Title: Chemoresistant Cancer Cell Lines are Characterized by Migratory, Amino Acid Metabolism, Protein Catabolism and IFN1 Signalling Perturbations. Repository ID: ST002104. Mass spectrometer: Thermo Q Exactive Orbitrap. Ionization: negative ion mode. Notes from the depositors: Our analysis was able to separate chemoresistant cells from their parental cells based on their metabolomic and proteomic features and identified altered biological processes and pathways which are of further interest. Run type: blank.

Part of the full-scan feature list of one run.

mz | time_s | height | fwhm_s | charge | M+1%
119.9513 | 734 | 1.3e5 | 14 | - | -
158.9436 | 734 | 1.0e5 | 7 | - | -
213.8379 | 735 | 1.3e5 | 12 | - | -
205.8639 | 736 | 1.8e5 | 4 | - | -
338.7139 | 736 | 1.7e5 | 15 | - | -
263.7774 | 736 | 1.0e5 | 10 | - | -
626.3541 | 737 | 2.6e5 | 26 | - | -
284.2669 | 737 | 1.5e5 | 13 | - | -
124.9051 | 737 | 1.5e5 | 19 | - | -
232.8019 | 737 | 1.3e5 | 5 | - | -
412.6260 | 738 | 3.1e5 | 13 | - | -
414.6242 | 738 | 1.7e5 | 24 | - | -
524.4601 | 739 | 5.0e5 | 21 | - | -
222.8984 | 739 | 2.1e5 | 83 | - | -
311.7357 | 739 | 1.9e5 | 29 | - | -
88.0402 | 739 | 1.7e5 | 26 | - | -
241.8161 | 739 | 1.2e5 | 4 | - | -
396.6577 | 740 | 1.9e5 | 34 | - | -
536.4463 | 741 | 5.3e5 | 79 | - | -
630.3495 | 741 | 4.1e5 | 66 | - | -
628.3517 | 741 | 3.7e5 | 71 | - | -
175.0607 | 741 | 2.8e5 | 58 | - | -
269.7452 | 741 | 1.9e5 | 16 | - | -
212.8446 | 741 | 1.8e5 | 11 | - | -
95.9799 | 741 | 1.6e5 | 17 | - | -
205.8162 | 743 | 2.5e5 | 18 | - | -
123.8971 | 743 | 2.1e5 | 81 | - | -
377.9816 | 743 | 1.8e5 | 26 | - | -
238.1079 | 743 | 1.6e5 | 31 | - | -
624.3570 | 743 | 1.3e5 | 9 | - | -
157.1230 | 744 | 2.2e5 | 36 | - | -
228.2043 | 744 | 1.4e5 | 37 | - | -
188.8289 | 744 | 1.3e5 | 32 | - | -
141.9154 | 744 | 1.2e5 | 21 | - | -
310.8619 | 744 | 1.1e5 | 6 | - | -
312.0104 | 747 | 2.3e5 | 64 | - | -
115.0397 | 748 | 1.6e5 | 25 | - | -
288.8707 | 748 | 1.6e5 | 20 | - | -
294.8196 | 748 | 1.5e5 | 5 | - | -
480.7993 | 749 | 1.6e5 | 27 | - | -
143.1073 | 749 | 1.5e5 | 7 | - | -
203.7967 | 749 | 1.4e5 | 5 | - | -
205.8649 | 750 | 2.8e5 | 9 | - | -
203.8683 | 750 | 2.1e5 | 22 | - | -
232.8026 | 750 | 1.7e5 | 5 | - | -
286.8732 | 750 | 2.3e5 | 60 | - | -
226.7990 | 750 | 2.0e5 | 40 | - | -
196.8742 | 750 | 1.3e5 | 10 | - | -
326.8656 | 750 | 1.2e5 | 5 | - | -
332.6801 | 751 | 1.6e5 | 8 | - | -
125.8931 | 751 | 1.2e5 | 5 | - | -
114.9139 | 751 | 1.0e5 | 8 | - | -
299.7628 | 752 | 2.0e5 | 15 | - | -
428.5596 | 754 | 7.6e5 | 101 | - | -
268.8713 | 754 | 2.0e5 | 19 | - | -
105.9389 | 754 | 1.4e5 | 51 | - | -
284.2671 | 754 | 1.3e5 | 24 | - | -
193.0714 | 754 | 1.1e5 | 8 | - | -
436.5506 | 755 | 2.3e5 | 105 | - | -
462.8054 | 755 | 1.6e5 | 9 | - | -
442.8048 | 755 | 1.4e5 | 6 | - | -
212.8107 | 755 | 1.2e5 | 10 | - | -
230.7534 | 756 | 1.9e5 | 10 | - | -
224.8976 | 756 | 1.5e5 | 13 | - | -
458.8094 | 757 | 2.3e5 | 30 | - | -
115.0033 | 757 | 1.5e5 | 12 | - | -
140.9169 | 757 | 1.5e5 | 15 | - | -
124.9050 | 757 | 1.5e5 | 15 | - | -
235.1703 | 757 | 1.0e5 | 9 | - | -
242.8919 | 758 | 2.1e5 | 29 | - | -
376.8335 | 758 | 1.6e5 | 8 | - | -
290.0128 | 758 | 1.2e5 | 5 | - | -
171.1385 | 759 | 1.4e5 | 13 | - | -
338.7138 | 759 | 1.4e5 | 9 | - | -
374.8350 | 760 | 2.3e5 | 50 | - | -
205.7998 | 760 | 2.3e5 | 10 | - | -
232.7250 | 760 | 1.7e5 | 11 | - | -
203.8596 | 760 | 1.6e5 | 5 | - | -
118.9015 | 760 | 1.4e5 | 19 | - | -
234.7223 | 760 | 1.3e5 | 5 | - | -
114.8882 | 760 | 1.3e5 | 8 | - | -
132.8636 | 761 | 2.8e5 | 5 | - | -
205.8578 | 761 | 2.2e5 | 14 | - | -
172.9574 | 761 | 1.5e5 | 9 | - | -
308.8638 | 761 | 2.5e5 | 36 | - | -
430.8368 | 762 | 1.5e5 | 4 | - | -
95.9799 | 762 | 1.4e5 | 16 | - | -
265.1473 | 762 | 1.3e5 | 10 | - | -
174.9125 | 763 | 2.8e5 | 22 | - | -
460.8071 | 763 | 2.2e5 | 20 | - | -
251.7796 | 763 | 2.0e5 | 24 | - | -
117.0190 | 763 | 1.8e5 | 20 | - | -
215.8356 | 763 | 1.5e5 | 5 | - | -
288.8703 | 763 | 1.5e5 | 12 | - | -
176.8170 | 763 | 1.4e5 | 5 | - | -
334.8699 | 764 | 1.8e5 | 6 | - | -
214.7864 | 764 | 1.6e5 | 19 | - | -
289.9006 | 764 | 1.6e5 | 10 | - | -
372.2209 | 765 | 2.1e5 | 43 | - | -
323.8743 | 766 | 2.2e5 | 38 | - | -
269.7452 | 766 | 2.1e5 | 36 | - | -
332.6802 | 766 | 1.8e5 | 18 | - | -
212.8447 | 766 | 1.7e5 | 5 | - | -
237.1238 | 766 | 1.5e5 | 12 | - | -
121.0291 | 766 | 1.2e5 | 9 | - | -
332.6385 | 767 | 1.8e5 | 44 | - | -
87.0086 | 768 | 1.5e5 | 19 | - | -
291.8962 | 768 | 1.3e5 | 20 | - | -
367.8558 | 769 | 3.4e5 | 15 | - | -
205.8658 | 770 | 3.4e5 | 25 | - | -
232.8026 | 770 | 2.4e5 | 7 | - | -
205.7942 | 770 | 2.1e5 | 6 | - | -
114.9156 | 770 | 1.8e5 | 23 | - | -
388.8500 | 770 | 1.7e5 | 14 | - | -
234.8006 | 770 | 1.5e5 | 7 | - | -
434.5528 | 771 | 5.7e5 | 88 | - | -
203.8674 | 771 | 3.2e5 | 11 | - | -
203.8140 | 771 | 3.1e5 | 29 | - | -
232.7318 | 771 | 2.1e5 | 12 | - | -
410.5944 | 771 | 2.1e5 | 7 | - | -
203.8079 | 771 | 1.8e5 | 15 | - | -
292.7326 | 771 | 1.7e5 | 7 | - | -
144.9689 | 771 | 1.7e5 | 14 | - | -
276.7131 | 772 | 3.0e5 | 82 | - | -
315.8720 | 772 | 1.6e5 | 15 | - | -
180.8129 | 772 | 1.3e5 | 6 | - | -
230.7894 | 772 | 1.3e5 | 11 | - | -
232.7874 | 773 | 3.2e5 | 60 | - | -
232.7391 | 773 | 3.0e5 | 10 | - | -
429.8382 | 773 | 3.0e5 | 28 | - | -
494.5916 | 773 | 1.7e5 | 43 | - | -
299.7632 | 773 | 1.7e5 | 5 | - | -
232.7439 | 773 | 1.6e5 | 7 | - | -
88.0402 | 773 | 1.4e5 | 22 | - | -
146.9793 | 774 | 1.3e5 | 5 | - | -
311.7356 | 775 | 1.8e5 | 11 | - | -
172.9576 | 775 | 1.3e5 | 9 | - | -
229.9344 | 775 | 1.2e5 | 5 | - | -
295.9060 | 775 | 1.2e5 | 7 | - | -
141.9493 | 775 | 1.1e5 | 26 | - | -
136.8549 | 775 | 1.0e5 | 8 | - | -
420.8373 | 776 | 3.0e5 | 11 | - | -
387.8515 | 776 | 2.8e5 | 18 | - | -
129.0190 | 776 | 1.2e5 | 8 | - | -
473.8198 | 777 | 3.1e5 | 12 | - | -
220.7902 | 777 | 1.9e5 | 32 | - | -
157.1230 | 777 | 1.8e5 | 11 | - | -
280.7082 | 777 | 1.6e5 | 13 | - | -
294.7305 | 778 | 2.2e5 | 13 | - | -
440.8327 | 778 | 1.5e5 | 5 | - | -
235.1699 | 778 | 1.1e5 | 8 | - | -
376.8563 | 780 | 2.6e5 | 28 | - | -
453.8494 | 780 | 1.7e5 | 9 | - | -
368.8538 | 781 | 2.0e5 | 14 | - | -
117.0190 | 781 | 1.1e5 | 6 | - | -
278.7106 | 781 | 2.6e5 | 52 | - | -
124.9052 | 781 | 1.8e5 | 16 | - | -
515.8077 | 781 | 1.7e5 | 11 | - | -
515.8485 | 781 | 1.5e5 | 9 | - | -
314.8730 | 782 | 2.2e5 | 34 | - | -
473.8579 | 782 | 2.2e5 | 21 | - | -
310.7511 | 782 | 1.8e5 | 10 | - | -
265.7495 | 782 | 1.8e5 | 9 | - | -
95.9799 | 782 | 1.6e5 | 10 | - | -
228.2047 | 782 | 1.3e5 | 5 | - | -
368.3828 | 784 | 1.8e5 | 9 | - | -
312.0104 | 784 | 1.1e5 | 7 | - | -
205.8577 | 786 | 1.9e5 | 8 | - | -
311.7357 | 786 | 1.4e5 | 6 | - | -
232.7390 | 787 | 3.2e5 | 6 | - | -
414.6242 | 787 | 2.1e5 | 14 | - | -
240.7533 | 788 | 2.9e5 | 36 | - | -
537.8314 | 788 | 1.8e5 | 10 | - | -
296.7274 | 788 | 1.4e5 | 11 | - | -
103.9987 | 788 | 1.3e5 | 14 | - | -
299.7633 | 789 | 1.5e5 | 29 | - | -
1014.6700 | 791 | 2.2e5 | 10 | - | -
478.6236 | 791 | 1.5e5 | 12 | - | -
177.0917 | 791 | 1.4e5 | 11 | - | -
115.0035 | 791 | 1.2e5 | 15 | - | -
91.0399 | 791 | 1.1e5 | 8 | - | -
158.8508 | 792 | 1.7e5 | 37 | - | -
222.9147 | 792 | 1.6e5 | 14 | - | -
125.8930 | 794 | 1.3e5 | 8 | - | -
224.8975 | 794 | 1.2e5 | 10 | - | -
232.7874 | 795 | 2.4e5 | 8 | - | -
738.7562 | 795 | 2.3e5 | 7 | - | -
167.0574 | 796 | 1.3e5 | 7 | - | -
205.8674 | 797 | 2.8e5 | 7 | - | -
247.7832 | 797 | 1.8e5 | 56 | - | -
157.0504 | 797 | 1.6e5 | 14 | - | -
134.8840 | 797 | 1.5e5 | 7 | - | -
187.0972 | 797 | 1.2e5 | 8 | - | -
96.9877 | 798 | 4.0e5 | 13 | - | -
156.9427 | 798 | 2.3e5 | 42 | - | -
105.9389 | 798 | 1.4e5 | 8 | - | -
334.8792 | 798 | 1.2e5 | 7 | - | -
202.8995 | 800 | 3.7e5 | 60 | - | -
268.8712 | 800 | 2.3e5 | 9 | - | -
613.7986 | 801 | 2.1e5 | 8 | - | -
